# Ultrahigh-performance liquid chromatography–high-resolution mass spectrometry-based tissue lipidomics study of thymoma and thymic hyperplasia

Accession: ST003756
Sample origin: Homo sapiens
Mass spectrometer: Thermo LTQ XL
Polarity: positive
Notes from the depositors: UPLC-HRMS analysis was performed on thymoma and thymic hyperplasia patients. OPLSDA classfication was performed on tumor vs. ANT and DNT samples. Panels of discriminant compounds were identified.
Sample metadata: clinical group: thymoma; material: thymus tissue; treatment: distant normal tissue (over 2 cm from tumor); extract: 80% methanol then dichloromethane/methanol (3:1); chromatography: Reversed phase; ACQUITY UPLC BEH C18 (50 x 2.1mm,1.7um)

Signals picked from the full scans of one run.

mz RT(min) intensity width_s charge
919.914 15.02 6.6e3 7 1
865.687 15.02 6.6e3 18 1
938.778 15.02 6.2e3 20 -
111.055 15.02 3.9e3 67 -
810.717 15.04 6.3e3 13 -
784.641 15.04 4.2e3 9 -
429.434 15.04 4.0e3 8 -
199.971 15.06 8.7e3 7 -
624.628 15.06 5.9e3 25 -
283.019 15.06 3.9e3 80 -
723.632 15.06 3.7e3 14 -
429.378 15.06 3.6e3 11 -
187.047 15.06 3.2e3 12 -
795.689 15.07 5.8e3 21 -
793.673 15.07 5.2e3 57 -
283.283 15.07 4.5e3 35 -
682.492 15.07 4.4e3 6 -
918.803 15.07 3.9e3 5 -
921.758 15.07 3.5e3 37 -
913.767 15.09 2.0e4 25 -
818.719 15.09 1.6e4 11 1
786.659 15.09 1.6e4 18 -
429.416 15.09 1.5e4 25 -
238.095 15.09 1.0e4 35 -
834.716 15.09 9.2e3 61 -
384.364 15.09 7.8e3 12 -
176.107 15.09 6.7e3 19 -
429.476 15.09 6.1e3 9 -
922.770 15.09 5.2e3 41 -
909.714 15.09 4.4e3 11 -
241.582 15.09 3.5e3 7 -
146.081 15.09 3.1e3 13 -
878.743 15.10 5.8e3 28 -
100.112 15.10 5.2e3 90 -
172.064 15.10 4.5e3 43 -
724.644 15.10 4.1e3 21 -
966.316 15.10 4.1e3 8 -
1071.326 15.10 3.7e3 10 -
429.425 15.10 3.7e3 6 -
190.106 15.10 3.6e3 21 -
769.689 15.10 3.1e3 8 -
949.799 15.10 3.0e3 5 -
384.337 15.12 2.3e4 24 1
696.613 15.12 7.2e3 15 1
599.579 15.12 5.1e3 41 -
750.658 15.12 4.2e3 20 -
362.326 15.12 3.0e3 17 -
636.628 15.14 4.2e4 7 1
829.715 15.14 1.5e4 13 1
722.627 15.14 7.2e3 14 -
166.086 15.14 5.8e3 67 -
867.716 15.14 4.1e3 6 -
874.653 15.14 3.0e3 10 -
861.736 15.15 1.2e4 27 -
794.685 15.15 9.3e3 33 -
384.331 15.15 8.4e3 19 -
287.074 15.15 8.0e3 22 -
883.676 15.15 4.0e3 10 -
100.075 15.15 3.9e3 18 -
755.659 15.15 3.6e3 10 -
197.027 15.15 3.6e3 31 -
681.687 15.15 3.4e3 5 -
315.534 15.15 3.0e3 6 -
662.645 15.17 4.2e3 9 -
774.659 15.17 4.0e3 11 -
428.391 15.17 3.9e3 11 -
917.719 15.19 8.6e3 19 -
237.112 15.19 4.7e3 91 -
144.065 15.19 4.3e3 13 -
172.152 15.19 4.3e3 19 -
962.837 15.19 4.1e3 5 -
940.794 15.20 1.8e4 24 1
908.791 15.20 1.3e4 13 1
934.806 15.20 1.1e4 47 1
958.805 15.20 7.9e3 21 1
891.702 15.20 6.9e3 29 1
565.565 15.20 5.5e3 55 -
820.700 15.20 4.3e3 42 -
384.935 15.20 4.0e3 36 -
925.688 15.20 4.0e3 22 -
663.531 15.20 3.7e3 14 -
961.825 15.20 3.6e3 15 -
804.684 15.20 3.4e3 14 -
429.436 15.20 3.3e3 7 -
912.764 15.22 3.5e4 23 -
886.748 15.22 2.9e4 27 -
932.790 15.22 1.8e4 53 1
930.774 15.22 1.3e4 32 1
647.557 15.22 1.1e4 12 -
121.124 15.22 9.9e3 6 -
933.694 15.22 4.4e3 22 -
748.645 15.22 3.4e3 16 -
668.617 15.22 3.3e3 6 -
136.062 15.22 3.0e3 7 -
904.759 15.24 1.8e4 38 1
384.322 15.24 6.9e3 11 -
670.634 15.24 5.4e3 12 1
471.451 15.24 4.3e3 81 -
445.399 15.24 3.2e3 11 -
642.602 15.25 2.6e4 37 1
